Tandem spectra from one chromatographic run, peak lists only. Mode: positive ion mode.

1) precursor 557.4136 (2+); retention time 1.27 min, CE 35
peak_mz	133.0860	147.3319	147.3403	147.3509	147.3615	147.3703	147.3804	173.4594	177.1124	877.6673
INTENSITY	77	13	21	25	38	20	13	100	35	15

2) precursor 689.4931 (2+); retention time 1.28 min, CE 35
peak_mz	133.0860	134.0895	173.4617	177.1124	199.1258	221.1383	239.1487	265.1651	309.1913	313.3102
INTENSITY	100	11	71	29	10	22	9	10	9	10

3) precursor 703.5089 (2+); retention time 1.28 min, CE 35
peak_mz	133.0860	173.4535	173.4630	177.1123	199.1254	221.1387	265.1653	341.3420	397.2422	1169.8533
INTENSITY	100	34	89	60	33	43	18	25	15	22

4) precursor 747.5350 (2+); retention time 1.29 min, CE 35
peak_mz	133.0860	173.4550	173.4648	177.1123	199.1254	221.1385	251.6648	385.3708	739.5262	747.5430
INTENSITY	100	59	46	46	15	26	15	12	14	28

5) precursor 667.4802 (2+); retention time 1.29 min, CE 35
peak_mz	133.0859	173.4569	173.4660	177.1122	221.1388	265.1660	313.3104	353.2189	658.9678	1140.8212
INTENSITY	97	100	17	64	23	18	16	14	17	16

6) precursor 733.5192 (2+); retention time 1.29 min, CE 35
peak_mz	133.0860	173.4612	175.0970	177.1123	199.1252	221.1385	313.3112	357.3361	872.5447	1185.8390
INTENSITY	100	79	12	51	13	25	19	14	11	12

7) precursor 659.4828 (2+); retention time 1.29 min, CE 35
peak_mz	133.0859	147.3393	147.3491	147.3588	147.3681	147.3874	173.4582	177.1120	568.9715	889.2405
INTENSITY	93	17	20	48	19	19	100	48	18	17

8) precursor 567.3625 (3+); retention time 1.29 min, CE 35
peak_mz	158.9644	173.4570	173.4663	177.1122	199.1256	221.1384	226.9516	283.1757	294.8784	362.8657
INTENSITY	15	100	19	48	15	20	26	18	34	39

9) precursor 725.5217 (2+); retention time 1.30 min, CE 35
peak_mz	133.0860	173.4600	177.1124	221.1390	385.3696	456.1826	725.5244	872.5644	960.6003	1124.8362
INTENSITY	41	100	24	22	12	9	12	9	10	9

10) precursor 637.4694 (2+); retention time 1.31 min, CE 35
peak_mz	133.0860	161.5375	173.4589	177.1121	417.2305	446.4439	624.7386	658.6304	1011.5262	1036.7794
INTENSITY	28	8	100	13	9	9	12	9	9	12

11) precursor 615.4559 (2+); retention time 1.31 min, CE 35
peak_mz	133.0859	173.4533	173.4628	177.1126	260.8200	398.0693	433.8655	433.9572	461.8209	524.8329
INTENSITY	51	29	100	23	10	10	10	10	11	11

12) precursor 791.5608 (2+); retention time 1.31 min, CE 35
peak_mz	133.0859	173.4541	173.4636	177.1121	205.8014	390.3421	396.6105	418.8065	710.6350	731.5306
INTENSITY	67	64	100	37	16	14	16	15	14	15

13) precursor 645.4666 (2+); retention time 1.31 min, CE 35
peak_mz	117.0910	133.0859	147.3536	147.3631	147.3734	147.3833	173.4617	177.1122	221.1387	314.2272
INTENSITY	19	78	41	29	22	18	100	31	31	19

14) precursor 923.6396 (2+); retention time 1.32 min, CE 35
peak_mz	173.4543	173.4637	177.1122	221.1387	309.1915	382.2725	497.9066	618.4360	856.6584	1733.8939
INTENSITY	62	100	44	29	22	20	20	20	22	20

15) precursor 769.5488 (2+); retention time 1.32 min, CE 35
peak_mz	131.0703	133.0860	173.4565	177.1123	199.1256	221.1387	283.1754	341.3425	385.3681	769.5475
INTENSITY	10	100	27	53	8	33	9	15	8	13

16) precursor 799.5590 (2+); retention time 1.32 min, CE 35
peak_mz	133.0859	173.4602	177.1123	199.1256	221.1385	313.3108	353.2181	799.5585	1228.8636	1405.9919
INTENSITY	100	65	60	13	29	11	14	18	12	11

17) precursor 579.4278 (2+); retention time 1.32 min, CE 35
peak_mz	133.0860	173.4544	173.4641	177.1122	199.1254	221.1386	309.1916	313.3104	450.2769	920.6885
INTENSITY	100	19	21	55	17	35	12	12	10	12

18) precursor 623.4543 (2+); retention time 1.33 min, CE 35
peak_mz	117.0910	133.0859	134.0892	147.3580	173.4556	177.1123	199.1257	221.1385	785.4946	1009.7413
INTENSITY	16	100	17	14	20	55	12	27	13	13

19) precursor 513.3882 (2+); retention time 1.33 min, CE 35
peak_mz	117.0912	133.0860	173.4621	177.1122	221.1387	327.2017	328.2060	384.2359	426.7998	496.3931
INTENSITY	15	100	88	57	16	24	17	21	23	17

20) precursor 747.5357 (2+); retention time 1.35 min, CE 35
peak_mz	133.0860	147.3530	147.3637	173.4600	177.1123	199.1257	221.1386	265.1654	341.3423	385.3681
INTENSITY	100	12	10	32	62	11	30	11	21	10

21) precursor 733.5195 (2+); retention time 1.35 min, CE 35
peak_mz	133.0860	134.0894	173.4557	173.4652	177.1123	199.1255	221.1387	283.1750	313.3104	314.3139
INTENSITY	100	14	36	19	46	10	21	13	14	12

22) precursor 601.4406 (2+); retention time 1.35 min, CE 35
peak_mz	117.0910	133.0860	134.0893	173.4593	177.1123	199.1255	221.1386	313.3110	357.3366	397.2442
INTENSITY	16	100	11	47	50	11	26	12	12	9

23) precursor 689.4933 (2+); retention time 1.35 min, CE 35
peak_mz	133.0860	134.0894	147.3468	147.3577	147.3673	173.4588	177.1123	221.1384	673.5045	1142.8190
INTENSITY	100	17	9	21	11	44	42	19	10	13

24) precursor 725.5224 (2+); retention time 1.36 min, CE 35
peak_mz	133.0860	173.4528	173.4624	177.1124	221.1392	251.6650	385.3692	717.5101	872.5409	1004.6224
INTENSITY	100	20	73	52	14	10	13	12	10	11

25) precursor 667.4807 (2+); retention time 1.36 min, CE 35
peak_mz	133.0859	173.4613	177.1123	199.1256	221.1385	243.1525	309.1916	313.3108	357.3369	667.4809
INTENSITY	100	49	53	21	21	8	8	18	9	9

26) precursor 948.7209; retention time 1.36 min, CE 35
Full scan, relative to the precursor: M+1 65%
peak_mz	133.0858	177.1124	201.9599	299.0185	380.0163	399.1679	556.5264	666.0158	715.1258	932.6970
INTENSITY	100	45	31	29	29	32	31	30	35	75

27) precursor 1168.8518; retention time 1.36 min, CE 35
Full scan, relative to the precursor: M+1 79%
peak_mz	120.9115	133.0858	223.2721	231.2751	383.1893	523.1384	594.0823	1140.2830
INTENSITY	28	100	41	49	49	45	47	59

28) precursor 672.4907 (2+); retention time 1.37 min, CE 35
peak_mz	133.0859	155.0990	173.4620	177.1122	221.1386	309.1924	348.2481	413.0300	767.7304	818.2359
INTENSITY	78	11	100	34	21	13	13	11	11	13

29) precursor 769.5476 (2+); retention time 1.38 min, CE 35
peak_mz	131.0703	133.0860	173.4586	177.1122	199.1258	221.1388	279.7246	341.3423	385.3695	1212.8890
INTENSITY	9	95	100	45	13	17	8	20	13	13

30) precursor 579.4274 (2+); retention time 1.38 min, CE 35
peak_mz	133.0860	173.4537	173.4627	177.1123	199.1255	221.1387	309.1909	313.3092	353.2181	450.2742
INTENSITY	100	16	55	53	12	28	11	12	11	13

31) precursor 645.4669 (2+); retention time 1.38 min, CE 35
peak_mz	117.0910	133.0860	134.0894	173.4620	177.1123	199.1257	221.1388	222.1415	313.3094	637.4536
INTENSITY	14	100	14	64	43	12	19	10	12	11

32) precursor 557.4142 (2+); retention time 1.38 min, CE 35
peak_mz	133.0860	134.0893	147.3377	147.3481	147.3575	173.4534	173.4627	177.1123	221.1386	357.3375
INTENSITY	100	13	9	15	23	12	38	29	19	9

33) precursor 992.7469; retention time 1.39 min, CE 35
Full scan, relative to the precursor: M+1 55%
peak_mz	106.0839	114.8419	133.0858	217.7769	220.9097	320.7659	384.3801	484.1587
INTENSITY	21	29	100	37	44	41	40	42

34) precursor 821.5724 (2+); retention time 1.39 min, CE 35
peak_mz	173.4593	177.1120	221.1383	274.8662	283.1757	302.6942	392.1693	791.9500	1059.0841	1107.4711
INTENSITY	100	14	7	5	6	6	5	5	6	7

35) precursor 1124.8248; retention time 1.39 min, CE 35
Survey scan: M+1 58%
peak_mz	133.0860	169.0731	177.1128	256.1860	290.2522	295.2406	603.2136	787.4697	832.2600	1110.5612
INTENSITY	100	50	88	46	55	46	62	54	60	68

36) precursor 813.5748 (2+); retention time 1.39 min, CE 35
peak_mz	147.3410	147.3508	147.3614	147.3720	173.4571	177.1123	221.1389	769.3784	862.2618	1289.1746
INTENSITY	25	29	56	25	100	73	32	20	22	20

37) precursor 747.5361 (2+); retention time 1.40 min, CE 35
peak_mz	133.0860	173.4540	173.4636	177.1124	199.1257	221.1387	341.3427	353.2187	747.5409	1256.9016
INTENSITY	100	17	31	48	12	25	11	10	10	10

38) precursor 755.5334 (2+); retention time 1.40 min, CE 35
peak_mz	131.0706	133.0860	134.0894	173.4615	177.1123	199.1254	221.1386	283.1747	313.3103	357.3373
INTENSITY	11	100	13	87	55	16	28	14	12	20

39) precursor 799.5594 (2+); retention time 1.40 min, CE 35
peak_mz	133.0859	173.4581	175.0967	177.1123	199.1254	221.1386	283.1756	309.1906	313.3107	799.5574
INTENSITY	100	80	10	56	12	28	16	12	21	28

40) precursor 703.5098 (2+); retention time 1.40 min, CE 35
peak_mz	133.0860	134.0895	147.3544	147.3643	173.4581	177.1124	178.1158	221.1385	283.1756	705.5112
INTENSITY	100	19	15	15	41	51	10	22	11	17

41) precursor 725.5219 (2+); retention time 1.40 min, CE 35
peak_mz	133.0860	173.4623	175.0964	177.1124	199.1255	221.1388	327.2026	341.3421	717.5074	725.5192
INTENSITY	100	53	10	64	18	35	10	30	10	27

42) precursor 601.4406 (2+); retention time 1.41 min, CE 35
peak_mz	133.0860	173.4572	173.4658	177.1123	221.1389	423.7793	714.1342	939.7826	965.7059	1009.7478
INTENSITY	100	100	18	37	23	10	11	11	12	12

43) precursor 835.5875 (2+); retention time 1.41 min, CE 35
peak_mz	173.4578	177.1123	178.1158	199.1258	221.1385	341.3424	385.3688	827.5718	903.0664	1389.9785
INTENSITY	100	36	11	15	21	10	8	11	7	8

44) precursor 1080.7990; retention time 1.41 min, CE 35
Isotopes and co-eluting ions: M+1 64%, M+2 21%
peak_mz	121.9256	133.0860	177.1119	386.1331	412.6656	549.0826	609.3322	631.7367	1064.7721
INTENSITY	23	100	40	26	32	35	28	31	58

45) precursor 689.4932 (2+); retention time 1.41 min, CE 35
peak_mz	133.0860	134.0894	147.3553	147.3642	147.3739	173.4594	177.1123	221.1386	283.1753	681.9837
INTENSITY	100	18	25	17	15	77	55	34	16	15

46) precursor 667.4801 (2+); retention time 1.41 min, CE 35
peak_mz	133.0860	173.4530	173.4625	177.1123	199.1257	221.1386	313.3100	357.3371	916.5685	1008.7422
INTENSITY	100	22	92	46	10	26	14	15	9	11

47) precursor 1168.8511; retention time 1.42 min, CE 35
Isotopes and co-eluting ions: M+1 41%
peak_mz	120.9394	133.0859	149.0364	257.7291	348.1138	459.4836	569.4537	617.3251	1167.1489
INTENSITY	19	100	26	29	35	30	40	35	40

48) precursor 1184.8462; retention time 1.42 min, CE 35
peak_mz	110.0955	133.0860	168.1982	445.5434	845.1805	882.1079
INTENSITY	21	100	34	42	46	48

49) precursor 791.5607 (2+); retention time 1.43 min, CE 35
peak_mz	133.0860	141.1048	155.5480	173.4574	177.1120	179.4649	198.5516	199.1252	1071.3414	1222.4277
INTENSITY	40	7	7	100	17	8	7	12	9	9

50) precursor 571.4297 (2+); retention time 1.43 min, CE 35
peak_mz	133.0860	173.4574	173.4666	177.1122	221.1389	265.1641	341.3419	353.2167	428.2630	554.4366
INTENSITY	79	100	16	43	33	13	13	14	17	15

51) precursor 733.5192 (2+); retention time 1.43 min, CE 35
peak_mz	133.0860	173.4543	173.4638	177.1123	309.1894	313.3101	357.3385	832.3758	846.2845	992.6422
INTENSITY	100	57	87	58	18	24	28	15	17	15

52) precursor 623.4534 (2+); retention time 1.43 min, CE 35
peak_mz	133.0860	173.4612	177.1125	221.1390	313.3104	357.3377	387.7602	511.2384	894.8761	1141.5157
INTENSITY	82	100	34	28	13	15	12	14	12	13

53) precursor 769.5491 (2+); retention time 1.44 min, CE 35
peak_mz	133.0860	173.4544	173.4641	177.1123	221.1387	309.1912	341.3428	385.3686	761.5387	769.5464
INTENSITY	100	22	24	48	32	11	11	11	11	20

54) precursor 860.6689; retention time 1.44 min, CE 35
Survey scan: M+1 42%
peak_mz	100.8924	133.0861	177.1122	211.2561	406.2594	566.9413	599.7720	844.6444	858.4571
INTENSITY	12	100	50	20	19	20	22	50	22

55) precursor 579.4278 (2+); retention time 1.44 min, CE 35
peak_mz	117.0911	133.0860	173.4600	177.1124	199.1256	221.1388	283.1758	313.3112	357.3380	458.7911
INTENSITY	15	100	63	58	17	27	11	18	11	10

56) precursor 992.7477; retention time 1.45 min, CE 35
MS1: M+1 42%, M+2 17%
peak_mz	133.0861	159.0023	177.1125	264.2717	329.8287	351.9527	479.8734	585.4110	938.5664	969.6247
INTENSITY	100	29	47	31	31	29	36	33	31	31

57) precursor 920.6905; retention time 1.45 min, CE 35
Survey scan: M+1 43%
peak_mz	133.0858	177.1124	211.7793	218.2449	326.3213	341.3049	414.7688	756.8497	815.7446	904.6729
INTENSITY	100	59	37	41	46	38	37	38	38	54

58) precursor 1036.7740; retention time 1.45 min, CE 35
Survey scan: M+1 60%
peak_mz	133.0861	136.0381	148.8608	171.0762	181.8102	282.0725	300.3159	346.0651	425.1524	679.9100
INTENSITY	100	65	68	85	91	88	86	85	96	92

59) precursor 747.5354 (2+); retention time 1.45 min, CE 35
peak_mz	133.0861	173.4608	177.1124	198.3503	255.4695	312.4712	342.7126	397.1911	747.5359	895.6205
INTENSITY	46	100	12	9	9	8	9	8	15	9

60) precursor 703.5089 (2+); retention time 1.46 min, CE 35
peak_mz	133.0859	173.4583	177.1123	221.1385	420.4943	609.7668	618.7858	1006.7273	1080.8049	1273.6530
INTENSITY	68	100	21	12	9	9	9	9	11	9

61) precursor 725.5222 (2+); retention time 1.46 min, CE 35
peak_mz	124.8750	133.0860	173.4595	177.1123	191.9521	413.6655	441.5815	466.5150	825.9302	952.8636
INTENSITY	8	60	100	18	8	9	9	10	9	8

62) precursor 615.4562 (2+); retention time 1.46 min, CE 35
peak_mz	133.0860	173.4529	173.4621	177.1123	199.1252	221.1386	341.3420	416.2599	598.4615	872.5457
INTENSITY	74	20	100	44	18	27	15	14	14	13

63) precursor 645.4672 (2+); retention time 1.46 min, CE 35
peak_mz	133.0860	173.4578	173.4669	177.1120	199.1258	221.1389	313.3110	353.2177	460.2856	898.0118
INTENSITY	51	100	18	23	12	13	11	12	10	11

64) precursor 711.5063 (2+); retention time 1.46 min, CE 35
peak_mz	133.0859	147.3450	147.3544	147.3655	173.4618	177.1122	199.1254	221.1385	313.3109	703.4930
INTENSITY	100	21	45	24	93	44	20	34	24	24

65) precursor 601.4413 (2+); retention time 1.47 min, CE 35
peak_mz	117.0910	133.0860	134.0894	173.4527	173.4619	177.1122	199.1257	221.1387	283.1754	313.3102
INTENSITY	14	100	17	13	85	52	13	14	13	15

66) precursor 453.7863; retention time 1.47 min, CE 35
peak_mz	89.0598	95.9444	120.1548	133.0860	152.1126	164.9206	239.1490	242.2202	284.0393	315.2353
INTENSITY	100	28	30	56	28	37	29	38	35	29

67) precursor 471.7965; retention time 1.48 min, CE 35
peak_mz	93.0388	103.0210	126.1261	183.8182	194.0203	443.1307
INTENSITY	98	87	93	93	93	100

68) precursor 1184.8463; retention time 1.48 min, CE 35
peak_mz	110.8592	133.0858	143.0816	155.0811	171.0759	177.1130	244.7843	256.1308	527.8739
INTENSITY	29	100	51	52	46	46	47	41	53

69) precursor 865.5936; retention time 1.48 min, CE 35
peak_mz	117.0906	122.9386	133.0859	145.0276	177.1122	204.8033	221.1385	247.2187	500.7469	678.7524
INTENSITY	24	26	100	23	56	28	33	31	31	36

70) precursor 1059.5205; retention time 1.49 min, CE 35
peak_mz	155.0818	171.0765	245.7580	300.3496	332.0104	371.3108	415.2025	556.6713	676.5360	846.5281
INTENSITY	94	97	78	79	77	76	100	98	84	91

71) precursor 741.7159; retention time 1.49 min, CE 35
peak_mz	87.0440	89.0597	102.0449	110.1038	114.8375	133.0860	239.8858	398.3880	451.7317
INTENSITY	53	97	33	34	34	100	55	58	70

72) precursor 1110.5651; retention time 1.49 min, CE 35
peak_mz	150.9126	155.0811	171.0766	205.2586	291.2983	507.5409	579.8669	626.2746	849.4323	1110.5637
INTENSITY	13	19	17	17	16	15	17	20	19	100

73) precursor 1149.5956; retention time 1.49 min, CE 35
peak_mz	139.9626	166.0733	171.0764	338.7386	408.1874	492.1006	695.3493	1143.9434	1149.5812
INTENSITY	9	9	20	13	13	13	11	18	100

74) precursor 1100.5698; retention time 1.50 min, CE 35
peak_mz	127.0867	155.0814	171.0769	175.1518	205.9593	347.8492	354.3468	653.3870	676.7059	1082.5374
INTENSITY	47	53	100	44	46	50	52	52	50	58

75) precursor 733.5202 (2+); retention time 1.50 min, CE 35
peak_mz	133.0859	173.4609	177.1120	207.6394	221.1388	569.6664	705.3264	714.7314	735.0244	877.4630
INTENSITY	33	100	11	6	8	6	5	6	7	6

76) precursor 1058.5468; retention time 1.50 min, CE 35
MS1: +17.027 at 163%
peak_mz	127.0867	143.0817	155.0816	171.0765	242.1516	665.7462	781.1470	1019.5567	1040.2804	1058.5343
INTENSITY	18	16	29	30	17	16	16	17	16	100

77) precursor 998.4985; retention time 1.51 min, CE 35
peak_mz	127.0865	171.0761	226.1184	462.8060	598.4085	773.5745	907.0259	973.6254	992.5097	998.4969
INTENSITY	23	33	23	23	24	23	25	22	31	100

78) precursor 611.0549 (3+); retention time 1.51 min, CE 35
peak_mz	173.4546	173.4644	177.1122	199.1259	221.1388	229.6528	283.1761	327.2017	332.2147	1042.4366
INTENSITY	91	100	79	26	47	20	22	15	12	15

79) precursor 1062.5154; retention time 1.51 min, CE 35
peak_mz	171.0765	268.1309	271.8829	356.8480	379.4625	421.2043	517.3044	596.3749	691.3118	1062.5292
INTENSITY	25	15	15	15	15	17	15	17	15	100

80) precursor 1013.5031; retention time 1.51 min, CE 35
peak_mz	120.0804	127.0869	155.0817	169.1342	171.0765	315.7874	350.8452	483.4901	973.5220	1013.5086
INTENSITY	16	18	25	15	28	16	15	19	21	100

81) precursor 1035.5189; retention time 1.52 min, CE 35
peak_mz	127.0866	129.1025	155.0818	164.9152	171.0765	226.1187	262.8311	268.1296	711.1047	1035.5273
INTENSITY	11	15	16	11	19	14	11	18	11	100

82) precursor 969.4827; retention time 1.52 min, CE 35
peak_mz	127.0867	128.0704	129.1024	155.0813	171.0766	226.1188	461.0736	726.3546	877.8459	969.4972
INTENSITY	27	26	26	28	38	34	24	27	25	100

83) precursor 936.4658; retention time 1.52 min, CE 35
peak_mz	127.0866	155.0815	171.0771	237.1533	295.8655	323.9137	372.2682	576.7075	755.1750	936.4760
INTENSITY	15	23	28	14	14	12	15	14	12	100

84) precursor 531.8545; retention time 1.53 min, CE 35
peak_mz	78.9892	89.0597	246.1555	277.2172
INTENSITY	35	100	27	39

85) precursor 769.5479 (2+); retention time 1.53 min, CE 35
peak_mz	133.0860	173.4541	173.4637	177.1123	199.1254	221.1387	283.1758	341.3419	761.5298	769.5444
INTENSITY	100	17	28	48	13	21	11	17	10	18

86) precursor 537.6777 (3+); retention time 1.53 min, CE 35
peak_mz	146.0937	155.0990	173.4580	177.1123	199.1253	221.1386	243.1516	353.2189	397.2466	679.4135
INTENSITY	18	21	100	89	40	49	26	18	12	12

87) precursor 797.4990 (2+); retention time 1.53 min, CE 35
peak_mz	133.0860	171.0765	173.4572	173.4665	177.1123	199.1254	221.1387	309.1908	788.9858	1312.8010
INTENSITY	75	9	100	15	30	11	21	9	9	11

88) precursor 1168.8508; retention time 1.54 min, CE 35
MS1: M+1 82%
peak_mz	133.0862	171.0768	177.1123	213.8194	268.1285	275.8166	321.0259	341.3410	454.5268	667.4259
INTENSITY	100	46	99	45	44	43	47	54	45	46

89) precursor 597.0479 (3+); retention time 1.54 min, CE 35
peak_mz	173.4543	173.4638	177.1124	199.1258	221.1386	283.1747	573.3516	579.4829	580.4866	600.3683
INTENSITY	71	100	49	16	32	12	13	40	15	11

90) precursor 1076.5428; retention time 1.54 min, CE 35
peak_mz	127.0867	136.1791	143.0815	171.0768	193.9174	226.1192	397.1600	560.8831	643.2968	1076.5497
INTENSITY	12	11	15	23	11	17	14	14	16	100

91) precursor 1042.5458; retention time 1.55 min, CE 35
peak_mz	143.0818	155.0819	169.1337	171.0764	268.1302	283.1391	521.9406	746.4096	1010.4993	1042.5405
INTENSITY	13	15	20	23	15	14	14	14	15	100

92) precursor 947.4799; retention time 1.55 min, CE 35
peak_mz	127.0865	155.0813	169.1339	171.0766	242.1136	268.1297	292.7239	617.7526	915.4662	947.4807
INTENSITY	16	14	12	22	10	11	10	10	11	100

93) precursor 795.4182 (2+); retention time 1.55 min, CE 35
peak_mz	169.1337	171.0763	173.4559	173.4655	188.1034	233.1283	696.8591	697.3572	795.4155	1132.5831
INTENSITY	19	18	79	37	13	13	17	31	100	14

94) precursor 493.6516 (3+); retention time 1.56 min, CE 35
peak_mz	133.0860	146.0938	155.0991	173.4616	177.1123	199.1257	221.1386	283.1755	353.2183	1342.3035
INTENSITY	100	8	17	55	56	18	42	14	8	9

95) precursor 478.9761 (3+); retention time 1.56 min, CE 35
peak_mz	133.0860	173.4599	177.1123	199.1255	221.1391	455.6460	992.5956	994.1696	1077.5792	1336.7185
INTENSITY	69	100	40	14	12	10	9	10	10	9

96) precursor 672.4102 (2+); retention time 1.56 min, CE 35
peak_mz	127.0864	133.0860	173.4540	173.4635	177.1120	239.1494	241.2169	343.1097	415.2565	459.2819
INTENSITY	16	90	55	100	37	17	23	14	16	31

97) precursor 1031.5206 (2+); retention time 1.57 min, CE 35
peak_mz	169.1336	173.4532	173.4623	259.8567	967.4783	1012.5159	1023.0009	1031.5327	1794.1672	1964.8597
INTENSITY	5	6	26	4	7	6	6	100	5	6

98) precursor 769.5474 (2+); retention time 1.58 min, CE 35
peak_mz	133.0860	155.0818	173.4570	173.4660	177.1123	221.1387	341.3417	397.2476	769.5394	1162.7766
INTENSITY	64	10	100	17	48	21	11	11	12	10

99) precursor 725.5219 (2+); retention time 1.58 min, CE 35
peak_mz	128.0702	133.0858	134.0894	154.1134	173.4592	177.1124	221.1389	435.8986	575.3519	1042.8086
INTENSITY	8	42	8	8	100	22	15	9	8	9

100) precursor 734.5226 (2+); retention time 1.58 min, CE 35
peak_mz	133.0860	173.4541	173.4636	174.3481	177.1124	193.2081	360.5273	654.3468	670.3214	1290.0424
INTENSITY	73	59	100	15	39	17	16	17	17	16

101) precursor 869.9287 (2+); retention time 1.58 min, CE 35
peak_mz	173.4566	173.4661	218.2825	404.1935	460.5386	506.5822	570.2697	571.2639	705.4324	869.9357
INTENSITY	100	28	12	12	10	10	21	10	13	62

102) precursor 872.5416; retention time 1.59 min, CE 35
peak_mz	115.0866	127.0868	129.1023	133.0857	156.9338	158.9291	171.0769	177.1123	226.1189	268.1292
INTENSITY	48	82	61	100	48	46	72	92	98	66

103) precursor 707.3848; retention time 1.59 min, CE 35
peak_mz	86.0605	115.0874	127.0877	128.0715	129.1031	155.0831	169.1350	226.1202	464.2556	707.3950
INTENSITY	36	37	100	45	38	78	44	53	41	95

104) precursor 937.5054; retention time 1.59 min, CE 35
peak_mz	155.0822	225.8086	264.2095	264.7625	270.1082	367.0742	431.3911	450.7803	515.3776	937.4960
INTENSITY	13	14	12	14	14	12	13	13	13	100

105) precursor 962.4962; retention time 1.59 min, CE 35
peak_mz	169.1339	171.0766	226.1202	268.1294	281.1699	373.2359	500.4565	506.9045	547.2502	962.5103
INTENSITY	13	15	15	22	13	13	14	14	14	100

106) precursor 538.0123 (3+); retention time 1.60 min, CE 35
peak_mz	155.0815	173.4556	173.4648	173.4704	177.1125	199.1257	221.1388	296.1241	367.1618	451.2305
INTENSITY	21	100	64	18	54	39	52	54	20	33

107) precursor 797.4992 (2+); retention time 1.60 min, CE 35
peak_mz	133.0861	148.3575	155.0822	173.4556	173.4651	207.4102	211.8832	511.2557	995.4014	1251.9373
INTENSITY	20	14	17	100	55	13	14	15	14	17

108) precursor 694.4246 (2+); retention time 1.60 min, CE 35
peak_mz	133.0861	155.0813	173.4528	173.4621	226.1192	295.8091	363.5655	448.1747	448.2991	630.3477
INTENSITY	8	14	19	100	8	9	9	9	8	8

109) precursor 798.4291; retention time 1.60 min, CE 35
peak_mz	89.0597	127.0866	133.0859	155.0824	171.0768	177.1126	378.8922	473.7559	721.5151	798.4370
INTENSITY	76	27	63	32	34	30	31	30	35	100

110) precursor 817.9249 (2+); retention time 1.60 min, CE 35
peak_mz	147.3577	147.3596	147.3686	169.1333	171.0770	173.4614	629.5260	800.6157	817.9341	1148.6891
INTENSITY	39	39	22	17	17	100	17	40	34	18

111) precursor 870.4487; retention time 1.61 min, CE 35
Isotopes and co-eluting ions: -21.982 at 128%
peak_mz	127.0867	129.1022	155.0818	181.0974	252.1346	281.8705	404.1552	454.2312	565.1176	571.2701
INTENSITY	99	53	97	61	67	52	55	56	51	100

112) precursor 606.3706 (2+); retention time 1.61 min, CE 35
peak_mz	133.0860	173.4592	176.3606	183.3378	393.2483	642.6082	657.1093	774.7817	910.6327	955.0137
INTENSITY	21	100	9	8	8	9	10	10	9	9

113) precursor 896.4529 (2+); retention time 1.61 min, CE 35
peak_mz	147.3447	147.3540	147.3640	147.3736	173.4536	173.4626	226.1195	493.2858	896.4532	1129.1906
INTENSITY	7	17	12	9	10	33	8	7	100	8

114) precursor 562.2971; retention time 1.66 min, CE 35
peak_mz	86.0602	86.0965	87.0442	89.0597	129.1025	155.0819	177.1124	463.2290	493.2406	562.2965
INTENSITY	5	7	7	10	6	5	5	6	6	100

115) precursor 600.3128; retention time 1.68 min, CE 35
peak_mz	86.0965	89.0596	128.0709	133.0861	161.8112	254.1143	401.1845	415.2562	503.2230	600.3162
INTENSITY	14	37	17	39	14	21	17	27	14	100

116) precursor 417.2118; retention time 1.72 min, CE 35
peak_mz	70.0650	72.0807	86.0601	86.0964	115.0868	121.0648	128.0705	129.1020	320.1222	417.2117
INTENSITY	22	13	17	15	12	29	21	19	24	100

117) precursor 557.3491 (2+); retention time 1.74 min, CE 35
peak_mz	105.0698	121.0648	133.0860	160.1077	173.4605	177.1122	221.1389	225.1275	243.1518	992.5967
INTENSITY	100	38	80	12	38	32	12	12	12	22

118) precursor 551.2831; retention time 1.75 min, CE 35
peak_mz	72.0808	89.0597	128.0706	129.1024	133.0862	155.0817	171.1495	253.1187	310.1405	551.2850
INTENSITY	18	34	37	24	19	21	15	20	38	100

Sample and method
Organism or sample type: Homo sapiens
Mass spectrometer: Obitrap ID-X Tribrid
Decomposition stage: Fresh
Clinical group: deceased body donor
Material: tibial bone
Time: 2-10 days (fresh, pre-placement)
Method: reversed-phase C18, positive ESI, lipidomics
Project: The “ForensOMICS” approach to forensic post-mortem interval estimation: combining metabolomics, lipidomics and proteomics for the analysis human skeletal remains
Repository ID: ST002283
